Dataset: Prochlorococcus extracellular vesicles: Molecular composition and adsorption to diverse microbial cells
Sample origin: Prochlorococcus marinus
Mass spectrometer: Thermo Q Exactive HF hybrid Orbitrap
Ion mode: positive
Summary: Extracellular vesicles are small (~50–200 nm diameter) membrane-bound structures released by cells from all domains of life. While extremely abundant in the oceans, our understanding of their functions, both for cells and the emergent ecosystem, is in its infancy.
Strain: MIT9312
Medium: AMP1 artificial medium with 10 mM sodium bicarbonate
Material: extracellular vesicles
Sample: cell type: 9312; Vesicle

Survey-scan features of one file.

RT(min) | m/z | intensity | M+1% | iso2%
10.88 | 438.998 | 6.9e4 | - | -
10.88 | 410.971 | 4.3e4 | - | -
10.89 | 200.042 | 3.2e5 | - | -
10.89 | 82.014 | 3.0e5 | - | -
10.89 | 129.102 | 1.4e5 | - | -
10.89 | 189.062 | 7.8e4 | - | -
10.89 | 164.034 | 6.3e4 | - | -
10.89 | 279.001 | 4.7e4 | - | -
10.91 | 231.983 | 2.8e5 | - | -
10.91 | 449.147 | 2.5e5 | - | -
10.91 | 165.064 | 1.9e5 | - | -
10.91 | 167.013 | 1.9e5 | - | -
10.91 | 140.067 | 8.4e4 | - | -
10.91 | 140.004 | 7.2e4 | - | -
10.91 | 168.025 | 5.6e4 | - | -
10.91 | 255.962 | 4.4e4 | - | -
10.91 | 124.076 | 4.1e4 | - | -
10.91 | 396.005 | 4.1e4 | - | -
10.91 | 110.009 | 3.9e4 | - | -
10.91 | 218.955 | 3.9e4 | - | -
10.92 | 104.107 | 4.4e5 | 6 | -
10.92 | 171.185 | 6.6e4 | - | -
10.92 | 302.925 | 4.0e4 | - | -
10.92 | 395.008 | 4.0e4 | - | -
10.94 | 237.987 | 5.2e5 | - | -
10.94 | 223.021 | 1.6e5 | - | -
10.94 | 222.024 | 1.2e5 | - | -
10.94 | 170.129 | 7.9e4 | - | -
10.94 | 169.046 | 7.4e4 | - | -
10.94 | 126.078 | 6.3e4 | - | -
10.94 | 295.978 | 5.5e4 | - | -
10.94 | 96.081 | 5.4e4 | - | -
10.94 | 209.026 | 4.1e4 | - | -
10.94 | 247.960 | 3.8e4 | - | -
10.96 | 225.021 | 4.6e5 | - | -
10.96 | 241.019 | 2.4e5 | - | -
10.96 | 208.039 | 1.6e5 | - | -
10.96 | 227.018 | 1.4e5 | - | -
10.96 | 314.997 | 1.2e5 | - | -
10.96 | 230.140 | 8.0e4 | - | -
10.96 | 454.961 | 6.8e4 | - | -
10.96 | 455.962 | 4.6e4 | - | -
10.96 | 224.072 | 4.4e4 | - | -
10.96 | 185.026 | 4.2e4 | - | -
10.96 | 223.053 | 4.2e4 | - | -
10.96 | 276.975 | 3.8e4 | - | -
10.97 | 186.160 | 1.9e5 | - | -
10.97 | 153.033 | 1.8e5 | - | -
10.97 | 152.036 | 1.7e5 | - | -
10.97 | 254.999 | 5.8e4 | - | -
10.97 | 281.029 | 4.0e4 | - | -
10.97 | 169.134 | 3.9e4 | - | -
10.99 | 101.108 | 4.2e5 | 7 | -
10.99 | 156.077 | 1.9e5 | - | -
10.99 | 270.012 | 6.4e4 | - | -
10.99 | 222.057 | 4.8e4 | - | -
11.00 | 111.069 | 1.4e5 | - | -
11.02 | 157.074 | 5.6e5 | 7 | -
11.04 | 147.113 | 7.3e4 | - | -
11.04 | 296.046 | 4.3e4 | - | -
11.07 | 90.056 | 8.6e4 | - | -
11.07 | 343.054 | 7.7e4 | - | -
11.07 | 251.223 | 4.1e4 | - | -
11.08 | 197.096 | 5.2e5 | 12 | 13
11.08 | 238.123 | 3.6e5 | 18 | 14
11.08 | 255.087 | 2.9e5 | 29 | 28
11.08 | 196.062 | 2.2e5 | - | -
11.08 | 254.053 | 1.6e5 | 26 | 33
11.08 | 195.028 | 1.1e5 | - | -
11.08 | 143.120 | 7.0e4 | - | -
11.08 | 268.249 | 6.7e4 | - | -
11.08 | 270.031 | 6.1e4 | - | -
11.08 | 313.077 | 6.0e4 | - | -
11.08 | 313.044 | 5.8e4 | - | -
11.08 | 343.066 | 5.4e4 | - | -
11.08 | 140.057 | 4.1e4 | - | -
11.08 | 163.123 | 4.1e4 | - | -
11.10 | 271.064 | 9.6e4 | - | -
11.10 | 134.101 | 6.4e4 | - | -
11.10 | 291.068 | 4.1e4 | - | -
11.11 | 142.111 | 5.1e5 | - | -
11.11 | 234.077 | 2.0e5 | - | -
11.11 | 171.088 | 4.9e4 | - | -
11.11 | 250.051 | 4.4e4 | - | -
11.13 | 130.086 | 3.1e5 | - | -
11.13 | 391.094 | 1.5e5 | - | -
11.13 | 210.160 | 3.8e4 | - | -
11.16 | 124.112 | 3.8e4 | - | -
11.19 | 244.264 | 1.7e5 | - | -
11.19 | 133.105 | 1.4e5 | - | -
11.19 | 252.144 | 9.1e4 | - | -
11.19 | 272.970 | 4.6e4 | - | -
11.19 | 276.093 | 4.3e4 | - | -
11.21 | 130.123 | 3.9e5 | - | -
11.21 | 106.087 | 1.8e5 | - | -
11.21 | 144.928 | 6.9e4 | - | -
11.21 | 186.124 | 5.9e4 | - | -
11.21 | 186.222 | 4.9e4 | - | -
11.21 | 339.345 | 4.1e4 | - | -
11.21 | 285.030 | 4.0e4 | - | -
11.21 | 237.233 | 3.9e4 | - | -
11.21 | 288.290 | 3.8e4 | - | -
11.23 | 146.118 | 5.8e4 | - | -
11.23 | 225.196 | 4.1e4 | - | -
11.24 | 113.091 | 8.9e4 | - | -
11.26 | 225.207 | 2.5e5 | - | -
11.26 | 313.996 | 4.9e4 | - | -
11.26 | 313.176 | 4.2e4 | - | -
11.27 | 156.991 | 4.9e4 | - | -
11.27 | 452.147 | 3.8e4 | - | -
11.30 | 132.077 | 7.8e4 | - | -
11.30 | 274.057 | 7.2e4 | - | -
11.30 | 214.166 | 4.6e4 | - | -
11.30 | 531.200 | 3.9e4 | - | -
11.32 | 259.008 | 9.2e4 | - | -
11.32 | 229.191 | 9.1e4 | - | -
11.32 | 587.453 | 7.6e4 | - | -
11.32 | 139.050 | 4.4e4 | - | -
11.35 | 157.097 | 7.4e4 | - | -
11.37 | 318.112 | 1.2e5 | - | -
11.37 | 112.062 | 7.8e4 | - | -
11.37 | 147.076 | 4.5e4 | - | -
11.37 | 359.139 | 4.2e4 | - | -
11.38 | 223.053 | 5.4e4 | - | -
11.38 | 86.097 | 4.5e4 | - | -
11.42 | 95.061 | 5.2e5 | - | -
11.42 | 119.082 | 4.7e5 | - | -
11.42 | 113.082 | 8.8e4 | - | -
11.42 | 158.096 | 5.2e4 | - | -
11.43 | 85.040 | 1.2e5 | - | -
11.43 | 192.138 | 5.5e4 | - | -
11.45 | 113.046 | 4.0e4 | - | -
11.46 | 216.086 | 4.6e4 | - | -
11.46 | 105.045 | 3.8e4 | - | -
11.48 | 220.170 | 4.3e4 | - | -
11.48 | 89.080 | 3.8e4 | - | -
11.51 | 199.119 | 3.8e4 | - | -
11.53 | 282.030 | 3.8e4 | - | -
11.54 | 141.085 | 5.8e4 | - | -
11.54 | 113.060 | 4.3e4 | - | -
11.54 | 180.113 | 3.8e4 | - | -
11.56 | 130.098 | 1.5e5 | - | -
11.56 | 812.140 | 1.2e5 | 27 | -
11.56 | 272.295 | 6.6e4 | - | -
11.56 | 254.197 | 6.5e4 | - | -
11.56 | 252.207 | 4.3e4 | - | -
11.56 | 834.109 | 4.2e4 | - | -
11.56 | 159.113 | 3.9e4 | - | -
11.57 | 94.546 | 1.5e5 | - | -
11.57 | 165.051 | 1.3e5 | - | -
11.57 | 154.061 | 4.2e4 | - | -
11.57 | 102.075 | 4.1e4 | - | -
11.59 | 128.954 | 3.5e5 | - | -
11.59 | 80.948 | 4.0e4 | - | -
11.60 | 103.098 | 7.3e4 | - | -
11.60 | 156.042 | 5.6e4 | - | -
11.62 | 133.076 | 3.8e4 | - | -
11.64 | 178.109 | 5.0e4 | - | -
11.64 | 129.122 | 4.8e4 | - | -
11.64 | 91.051 | 4.0e4 | - | -
11.65 | 167.061 | 5.0e4 | - | -
11.67 | 136.062 | 1.9e5 | - | -
11.68 | 210.072 | 8.3e4 | - | -
11.68 | 188.093 | 4.6e4 | - | -
11.68 | 193.065 | 3.8e4 | - | -
11.71 | 146.092 | 2.6e5 | - | -
11.71 | 195.032 | 1.1e5 | - | -
11.73 | 123.055 | 5.1e4 | - | -
11.75 | 226.211 | 4.3e4 | - | -
11.76 | 179.126 | 1.4e5 | - | -
11.76 | 163.123 | 4.6e4 | - | -
11.76 | 288.290 | 3.8e4 | - | -
11.81 | 83.015 | 4.2e4 | - | -
11.82 | 220.990 | 7.4e4 | - | -
11.82 | 281.945 | 4.5e4 | - | -
11.84 | 245.186 | 5.4e4 | - | -
11.87 | 142.119 | 8.9e4 | - | -
11.87 | 180.062 | 4.8e4 | - | -
11.87 | 296.045 | 3.9e4 | - | -
11.89 | 167.154 | 5.5e4 | - | -
11.89 | 153.139 | 4.0e4 | - | -
11.90 | 158.154 | 1.1e5 | - | -
11.94 | 125.045 | 8.0e4 | - | -
11.94 | 523.896 | 4.3e4 | - | -
11.94 | 126.092 | 4.0e4 | - | -
11.95 | 148.060 | 1.0e5 | - | -
11.95 | 134.118 | 6.0e4 | - | -
11.95 | 184.108 | 4.4e4 | - | -
11.97 | 120.973 | 1.4e5 | - | -
11.97 | 157.028 | 1.1e5 | - | -
11.97 | 155.129 | 7.3e4 | - | -
11.98 | 138.027 | 1.1e5 | - | -
12.00 | 161.999 | 1.1e5 | - | -
12.00 | 123.055 | 5.6e4 | - | -
12.01 | 167.068 | 3.0e5 | - | -
12.01 | 244.191 | 4.5e4 | - | -
12.03 | 165.064 | 1.7e5 | - | -
12.03 | 346.950 | 4.0e4 | - | -
12.03 | 307.956 | 4.0e4 | - | -
12.05 | 439.995 | 5.7e4 | - | -
